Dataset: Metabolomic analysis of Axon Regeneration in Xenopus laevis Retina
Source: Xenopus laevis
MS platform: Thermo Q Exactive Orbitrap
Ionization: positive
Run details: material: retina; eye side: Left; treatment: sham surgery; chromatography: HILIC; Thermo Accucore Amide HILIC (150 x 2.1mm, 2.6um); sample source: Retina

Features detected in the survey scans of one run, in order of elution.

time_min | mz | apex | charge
0.52 | 278.2318 | 1.2e5 | -
0.52 | 508.3200 | 1.2e5 | -
0.52 | 657.3958 | 1.2e5 | -
0.52 | 340.2570 | 1.2e5 | -
0.52 | 618.4196 | 1.1e5 | -
0.52 | 570.4552 | 1.1e5 | -
0.52 | 417.2076 | 1.1e5 | -
0.59 | 342.3359 | 1.3e6 | 1
0.59 | 349.1824 | 1.2e6 | 1
0.59 | 144.9819 | 1.2e6 | -
0.59 | 566.3442 | 1.2e6 | 1
0.59 | 119.1180 | 1.2e6 | -
0.59 | 610.3703 | 1.2e6 | 1
0.59 | 228.2682 | 1.1e6 | 1
0.59 | 365.1565 | 1.1e6 | 1
0.59 | 81.0453 | 1.1e6 | -
0.59 | 337.1455 | 1.1e6 | -
0.59 | 168.1574 | 1.1e6 | -
0.59 | 597.3386 | 1.0e6 | 1
0.59 | 153.1384 | 1.0e6 | -
0.59 | 147.1206 | 1.0e6 | -
0.59 | 620.4354 | 1.0e6 | 1
0.59 | 488.3570 | 1.0e6 | 1
0.59 | 90.9771 | 9.7e5 | -
0.59 | 123.0791 | 9.6e5 | -
0.59 | 553.3125 | 9.6e5 | 1
0.59 | 277.1135 | 9.3e5 | 1
0.59 | 654.3965 | 9.3e5 | 1
0.59 | 141.1384 | 9.1e5 | -
0.59 | 522.3182 | 9.0e5 | 1
0.59 | 326.3774 | 8.9e5 | -
0.59 | 631.2996 | 8.8e5 | 1
0.59 | 641.3647 | 8.7e5 | 1
0.59 | 318.2784 | 8.6e5 | 1
0.59 | 313.1978 | 8.5e5 | 1
0.59 | 409.1825 | 8.4e5 | -
0.59 | 587.2735 | 8.3e5 | 1
0.59 | 432.2794 | 8.3e5 | 1
0.59 | 256.1749 | 8.2e5 | -
0.59 | 493.3124 | 8.2e5 | 1
0.59 | 100.1124 | 7.6e5 | -
0.59 | 130.1589 | 7.6e5 | -
0.59 | 331.2083 | 7.5e5 | -
0.59 | 321.1303 | 7.4e5 | 1
0.59 | 675.3257 | 7.3e5 | 1
0.59 | 368.3515 | 7.3e5 | 1
0.59 | 296.2941 | 7.2e5 | 1
0.59 | 527.2735 | 7.1e5 | 1
0.59 | 150.1275 | 7.0e5 | -
0.59 | 393.2085 | 7.0e5 | -
0.59 | 111.0918 | 6.8e5 | -
0.59 | 698.4225 | 6.8e5 | -
0.59 | 509.2865 | 6.7e5 | -
0.59 | 685.3909 | 6.6e5 | 1
0.59 | 106.0653 | 6.6e5 | -
0.59 | 414.3357 | 6.5e5 | 1
0.59 | 312.2889 | 6.5e5 | 1
0.59 | 196.2056 | 6.4e5 | 1
0.59 | 664.4615 | 6.4e5 | 1
0.59 | 453.2087 | 6.4e5 | -
0.59 | 340.3203 | 6.3e5 | 1
0.59 | 476.3055 | 6.3e5 | -
0.59 | 537.3385 | 6.1e5 | 1
0.59 | 129.1386 | 6.1e5 | -
0.59 | 215.1250 | 6.1e5 | -
0.59 | 108.0810 | 6.0e5 | -
0.59 | 543.2474 | 5.9e5 | 1
0.59 | 94.0655 | 5.8e5 | -
0.59 | 270.2786 | 5.7e5 | -
0.59 | 242.2837 | 5.6e5 | 1
0.59 | 449.2863 | 5.5e5 | -
0.59 | 328.2321 | 5.5e5 | 1
0.59 | 277.1043 | 5.4e5 | -
0.59 | 146.9801 | 5.4e5 | -
0.59 | 208.1175 | 5.4e5 | -
0.59 | 483.2474 | 5.3e5 | 1
0.59 | 314.3045 | 5.3e5 | -
0.59 | 127.1230 | 5.3e5 | -
0.59 | 719.3521 | 5.2e5 | 1
0.59 | 136.1119 | 4.9e5 | -
0.59 | 478.2920 | 4.9e5 | 1
0.59 | 212.1488 | 4.9e5 | -
0.59 | 188.1642 | 4.8e5 | -
0.59 | 195.1224 | 4.8e5 | -
0.59 | 101.1077 | 4.7e5 | -
0.59 | 348.3253 | 4.7e5 | -
0.59 | 371.0914 | 4.7e5 | 1
0.59 | 86.0951 | 4.7e5 | -
0.59 | 182.1900 | 4.6e5 | -
0.59 | 437.2347 | 4.6e5 | 1
0.59 | 497.2347 | 4.6e5 | -
0.59 | 122.0965 | 4.5e5 | -
0.59 | 106.1114 | 4.4e5 | -
0.59 | 240.1800 | 4.4e5 | -
0.59 | 368.4243 | 4.4e5 | 1
0.59 | 91.0545 | 4.3e5 | -
0.59 | 708.4878 | 4.3e5 | 1
0.59 | 301.0745 | 4.3e5 | -
0.59 | 174.1486 | 4.3e5 | -
0.59 | 256.2629 | 4.3e5 | -
0.59 | 571.2994 | 4.2e5 | -
0.59 | 233.0781 | 4.2e5 | -
0.59 | 251.1849 | 4.1e5 | -
0.59 | 742.4488 | 4.1e5 | -
0.59 | 132.0030 | 3.9e5 | -
0.59 | 169.1598 | 3.9e5 | -
0.59 | 313.3205 | 3.8e5 | -
0.59 | 581.3647 | 3.8e5 | -
0.59 | 366.2913 | 3.7e5 | -
0.59 | 405.2603 | 3.7e5 | -
0.59 | 472.3621 | 3.7e5 | -
0.59 | 308.2425 | 3.6e5 | -
0.59 | 520.3317 | 3.6e5 | -
0.59 | 114.1278 | 3.6e5 | -
0.59 | 193.1810 | 3.5e5 | -
0.59 | 120.0808 | 3.4e5 | -
0.59 | 155.1540 | 3.3e5 | -
0.59 | 729.4170 | 3.3e5 | -
0.59 | 372.2583 | 3.3e5 | -
0.59 | 302.2836 | 3.3e5 | -
0.59 | 255.1561 | 3.3e5 | -
0.59 | 121.9744 | 3.3e5 | -
0.59 | 270.3149 | 3.2e5 | -
0.59 | 97.0764 | 3.2e5 | -
0.59 | 74.0719 | 3.2e5 | -
0.59 | 172.1693 | 3.2e5 | -
0.59 | 374.3408 | 3.1e5 | -
0.59 | 202.1797 | 3.1e5 | -
0.59 | 763.3781 | 3.0e5 | -
0.59 | 228.2317 | 3.0e5 | -
0.59 | 786.4748 | 3.0e5 | 1
0.59 | 158.1537 | 3.0e5 | -
0.59 | 615.3256 | 3.0e5 | -
0.59 | 625.3908 | 3.0e5 | -
0.59 | 144.1381 | 3.0e5 | -
0.59 | 752.5139 | 2.9e5 | -
0.59 | 506.3233 | 2.9e5 | -
0.59 | 465.2603 | 2.8e5 | -
0.59 | 116.1435 | 2.8e5 | -
0.59 | 541.2609 | 2.8e5 | -
0.59 | 239.1484 | 2.7e5 | -
0.59 | 258.2785 | 2.7e5 | -
0.59 | 165.1384 | 2.7e5 | -
0.59 | 169.1696 | 2.7e5 | -
0.59 | 205.1906 | 2.6e5 | -
0.59 | 102.0553 | 2.6e5 | -
0.59 | 499.2210 | 2.6e5 | -
0.59 | 387.0861 | 2.6e5 | -
0.59 | 140.0680 | 2.6e5 | -
0.59 | 330.3146 | 2.5e5 | -
0.59 | 338.2600 | 2.5e5 | -
0.59 | 659.3515 | 2.5e5 | -
0.59 | 481.2609 | 2.5e5 | -
0.59 | 280.2994 | 2.5e5 | -
0.59 | 114.0663 | 2.4e5 | -
0.59 | 183.1619 | 2.4e5 | -
0.59 | 439.2212 | 2.4e5 | -
0.59 | 296.2426 | 2.4e5 | -
0.59 | 81.9883 | 2.3e5 | -
0.59 | 173.0782 | 2.3e5 | -
0.59 | 172.9795 | 2.3e5 | -
0.59 | 172.1328 | 2.3e5 | -
0.59 | 773.4428 | 2.2e5 | -
0.59 | 312.3618 | 2.2e5 | -
0.59 | 425.2863 | 2.2e5 | -
0.59 | 700.4188 | 2.2e5 | 1
0.59 | 71.0821 | 2.1e5 | -
0.59 | 158.1173 | 2.0e5 | -
0.59 | 271.2739 | 2.0e5 | -
0.59 | 200.2005 | 2.0e5 | -
0.59 | 272.2941 | 2.0e5 | -
0.59 | 299.3054 | 2.0e5 | -
0.59 | 356.3151 | 2.0e5 | -
0.59 | 117.1023 | 2.0e5 | -
0.59 | 428.3361 | 2.0e5 | -
0.59 | 124.0757 | 1.9e5 | -
0.59 | 164.1431 | 1.9e5 | -
0.59 | 74.0957 | 1.9e5 | -
0.59 | 183.1489 | 1.8e5 | -
0.59 | 148.1118 | 1.8e5 | -
0.59 | 550.3498 | 1.8e5 | -
0.59 | 669.4167 | 1.7e5 | -
0.59 | 143.1177 | 1.7e5 | -
0.59 | 126.1277 | 1.7e5 | -
0.59 | 389.2499 | 1.7e5 | -
0.59 | 90.0917 | 1.7e5 | -
0.59 | 405.0524 | 1.7e5 | -
0.59 | 560.4142 | 1.7e5 | -
0.59 | 807.4041 | 1.7e5 | -
0.59 | 495.0894 | 1.7e5 | -
0.59 | 250.2008 | 1.7e5 | -
0.59 | 130.0650 | 1.7e5 | -
0.59 | 141.1019 | 1.7e5 | -
0.59 | 158.9637 | 1.7e5 | -
0.59 | 434.2655 | 1.7e5 | -
0.59 | 703.3778 | 1.6e5 | -
0.59 | 119.1261 | 1.6e5 | -
0.59 | 99.0557 | 1.5e5 | -
0.59 | 91.0537 | 1.5e5 | -
0.59 | 226.9510 | 1.5e5 | -
0.59 | 195.1490 | 1.5e5 | -
0.59 | 713.4433 | 1.4e5 | -
0.59 | 123.0917 | 1.4e5 | -
0.59 | 86.0947 | 1.4e5 | -
0.59 | 460.3104 | 1.4e5 | -
0.59 | 350.1658 | 1.3e5 | -
0.59 | 445.3344 | 1.3e5 | -
0.59 | 210.1332 | 1.3e5 | -
0.59 | 106.0865 | 1.3e5 | -
0.59 | 138.0911 | 1.3e5 | -
0.59 | 830.5010 | 1.3e5 | -
0.59 | 240.2680 | 1.3e5 | -
0.59 | 303.1409 | 1.2e5 | -
0.59 | 340.3565 | 1.2e5 | -
0.59 | 294.2787 | 1.1e5 | -
0.59 | 178.1587 | 1.1e5 | -
0.59 | 190.1070 | 1.1e5 | -
0.66 | 115.1229 | 1.3e5 | -
0.66 | 789.3781 | 1.2e5 | -
0.67 | 263.0880 | 1.3e6 | -
0.67 | 217.1040 | 1.2e6 | -
0.67 | 318.2911 | 1.2e6 | 1
0.67 | 344.2267 | 1.2e6 | -
0.67 | 233.2005 | 1.2e6 | 1
0.67 | 353.1441 | 1.2e6 | 1
0.67 | 324.1500 | 1.1e6 | -
0.67 | 273.1663 | 1.1e6 | -
0.67 | 132.1016 | 1.1e6 | -
0.67 | 261.1300 | 1.0e6 | -
0.67 | 388.2527 | 9.8e5 | 1
0.67 | 300.2007 | 9.4e5 | 1
0.67 | 125.1072 | 9.3e5 | -
0.67 | 576.4086 | 9.2e5 | 1
0.67 | 532.3826 | 8.9e5 | 1
0.67 | 337.1451 | 8.8e5 | 1
0.67 | 566.3435 | 8.7e5 | -
0.67 | 139.1226 | 8.7e5 | -
0.67 | 118.0862 | 7.8e5 | -
0.67 | 346.3092 | 7.8e5 | 1
0.67 | 610.3696 | 7.0e5 | 1
0.67 | 155.1440 | 6.8e5 | -
0.67 | 349.1820 | 6.8e5 | -
0.67 | 620.4346 | 6.6e5 | 1
0.67 | 488.3564 | 6.4e5 | 1
0.67 | 432.2789 | 6.2e5 | 1
0.67 | 522.3175 | 6.2e5 | 1
0.67 | 342.3355 | 6.0e5 | -
0.67 | 654.3956 | 5.7e5 | 1
0.67 | 228.2679 | 5.5e5 | -
0.67 | 277.1131 | 5.5e5 | -
0.67 | 365.1560 | 5.4e5 | -
0.67 | 587.2726 | 5.3e5 | 1
0.67 | 116.1070 | 5.2e5 | -
0.67 | 597.3379 | 5.2e5 | 1
0.67 | 326.3770 | 5.1e5 | -
0.67 | 208.1174 | 5.0e5 | -
0.67 | 119.1178 | 4.9e5 | -
0.67 | 409.1820 | 4.9e5 | 1
0.67 | 393.2080 | 4.8e5 | -
0.67 | 328.2318 | 4.8e5 | -
0.67 | 313.1974 | 4.7e5 | -
0.67 | 493.3118 | 4.7e5 | -
0.67 | 631.2986 | 4.6e5 | -
0.67 | 553.3117 | 4.4e5 | -
0.67 | 664.4607 | 4.4e5 | -
0.67 | 476.3050 | 4.3e5 | -
0.67 | 141.1382 | 4.2e5 | -
0.67 | 698.4216 | 4.2e5 | 1
0.67 | 215.1248 | 4.2e5 | -
0.67 | 331.2079 | 4.2e5 | -
0.67 | 368.3511 | 4.0e5 | -
0.67 | 444.3304 | 3.9e5 | 1
0.67 | 240.1798 | 3.9e5 | -
0.67 | 675.3249 | 3.9e5 | -
0.67 | 478.2914 | 3.8e5 | 1
0.67 | 296.2938 | 3.8e5 | -
0.67 | 453.2079 | 3.8e5 | -
0.67 | 312.2886 | 3.8e5 | -
0.67 | 414.3351 | 3.7e5 | -
0.67 | 527.2729 | 3.6e5 | 1
0.67 | 449.2857 | 3.6e5 | -
0.67 | 340.3198 | 3.6e5 | -
0.67 | 483.2467 | 3.6e5 | -
0.67 | 543.2466 | 3.6e5 | -
0.67 | 196.2054 | 3.5e5 | -
0.67 | 270.2782 | 3.5e5 | -
0.67 | 708.4865 | 3.5e5 | -
0.67 | 537.3379 | 3.4e5 | -
0.67 | 130.1588 | 3.3e5 | -
0.67 | 150.1273 | 3.2e5 | -
0.67 | 132.0029 | 3.1e5 | -
0.67 | 685.3900 | 3.1e5 | -
0.67 | 437.2341 | 3.0e5 | -
0.67 | 308.2421 | 3.0e5 | 1
0.67 | 520.3309 | 2.9e5 | 1
0.67 | 233.0778 | 2.8e5 | -
0.67 | 348.3249 | 2.8e5 | -
0.67 | 212.1486 | 2.7e5 | -
0.67 | 371.0909 | 2.6e5 | -
0.67 | 581.3640 | 2.6e5 | -
0.67 | 173.0780 | 2.6e5 | -
0.67 | 366.2909 | 2.4e5 | -
0.67 | 372.2579 | 2.4e5 | -
0.67 | 568.3404 | 2.3e5 | -
0.67 | 313.3202 | 2.3e5 | -
0.67 | 127.1228 | 2.2e5 | -
0.67 | 205.1905 | 2.2e5 | -
0.67 | 506.3227 | 2.2e5 | 1
0.67 | 742.4477 | 2.2e5 | -
0.67 | 330.3143 | 2.2e5 | -
0.67 | 296.2422 | 2.2e5 | -
0.67 | 302.2833 | 2.2e5 | -
0.67 | 497.2340 | 2.1e5 | -
0.67 | 146.9799 | 2.1e5 | -
0.67 | 285.2894 | 2.1e5 | -
0.67 | 786.4741 | 2.1e5 | -
0.67 | 481.2604 | 2.0e5 | -
0.67 | 338.2596 | 2.0e5 | -
0.67 | 69.0453 | 1.9e5 | -
0.67 | 270.3146 | 1.8e5 | -
0.67 | 564.3571 | 1.8e5 | -
0.67 | 91.0544 | 1.8e5 | -
0.67 | 374.3404 | 1.8e5 | -
0.67 | 499.2207 | 1.8e5 | -
0.67 | 312.3614 | 1.8e5 | -
0.67 | 405.0518 | 1.7e5 | -
0.67 | 239.1481 | 1.7e5 | -
0.67 | 174.1484 | 1.6e5 | -
0.67 | 434.2653 | 1.6e5 | -
0.67 | 439.2207 | 1.6e5 | -
0.67 | 258.2782 | 1.5e5 | -
0.67 | 342.1007 | 1.5e5 | -
0.67 | 210.1330 | 1.5e5 | -
0.67 | 416.2840 | 1.5e5 | -
0.67 | 123.0789 | 1.4e5 | -
0.67 | 172.1691 | 1.4e5 | -
0.67 | 71.0820 | 1.3e5 | -
0.67 | 550.3485 | 1.3e5 | -
0.67 | 720.3543 | 1.3e5 | -
0.67 | 677.3217 | 1.2e5 | -
0.67 | 560.4138 | 1.2e5 | -
0.67 | 299.3050 | 1.2e5 | -
0.67 | 807.4033 | 1.2e5 | -
0.67 | 525.2869 | 1.2e5 | -
0.67 | 485.2440 | 1.2e5 | -
0.67 | 106.0652 | 1.1e5 | -
0.69 | 87.0920 | 4.6e5 | -
0.69 | 81.0451 | 3.1e5 | -
0.69 | 277.1040 | 3.0e5 | -
0.69 | 571.2987 | 2.5e5 | -
0.69 | 95.0606 | 2.5e5 | -
0.69 | 387.0857 | 2.0e5 | -
0.69 | 121.0161 | 1.9e5 | -
0.69 | 87.7053 | 1.5e5 | -
0.69 | 545.2440 | 1.4e5 | -
0.69 | 268.2108 | 1.4e5 | -
0.69 | 495.0888 | 1.3e5 | -
0.69 | 228.2316 | 1.2e5 | -
0.78 | 449.3474 | 1.3e6 | -
0.78 | 348.3251 | 1.3e6 | 1
0.78 | 460.2680 | 1.2e6 | -
0.78 | 242.2836 | 1.2e6 | -
0.78 | 399.2496 | 1.2e6 | -
0.78 | 437.2346 | 1.2e6 | -
0.78 | 208.1175 | 1.2e6 | -
0.78 | 215.1249 | 1.2e6 | -
0.78 | 537.3385 | 1.2e6 | 1
0.78 | 150.1274 | 1.2e6 | -
0.78 | 153.1383 | 1.2e6 | -
0.78 | 114.1107 | 1.2e6 | -
0.78 | 123.0790 | 1.2e6 | -
0.78 | 81.0452 | 1.1e6 | -
0.78 | 188.1641 | 1.1e6 | -
0.78 | 478.2918 | 1.1e6 | 1
0.78 | 685.3909 | 1.1e6 | 1
0.78 | 195.1223 | 1.1e6 | -
0.78 | 371.0913 | 1.1e6 | -
0.78 | 331.2081 | 1.1e6 | -
0.78 | 111.0918 | 1.0e6 | -
0.78 | 196.2056 | 1.0e6 | -
0.78 | 520.3313 | 1.0e6 | 1
0.78 | 146.9800 | 1.0e6 | -
0.78 | 497.2346 | 1.0e6 | -
0.78 | 342.1009 | 1.0e6 | -
0.78 | 240.1799 | 9.9e5 | -
0.78 | 708.5097 | 9.7e5 | -
0.78 | 366.2911 | 9.7e5 | -
0.78 | 719.3518 | 9.2e5 | 1
0.78 | 581.3645 | 9.2e5 | 1
0.78 | 285.3273 | 9.1e5 | -
0.78 | 182.1900 | 9.0e5 | -
0.78 | 127.1229 | 8.9e5 | -
0.78 | 174.1485 | 8.9e5 | -
0.78 | 95.0607 | 8.9e5 | -
0.78 | 405.2599 | 8.8e5 | -
0.78 | 368.4241 | 8.8e5 | -
0.78 | 313.3203 | 8.8e5 | -
0.78 | 479.3580 | 8.8e5 | -
0.78 | 571.2995 | 8.8e5 | 1
0.78 | 75.1003 | 8.7e5 | -
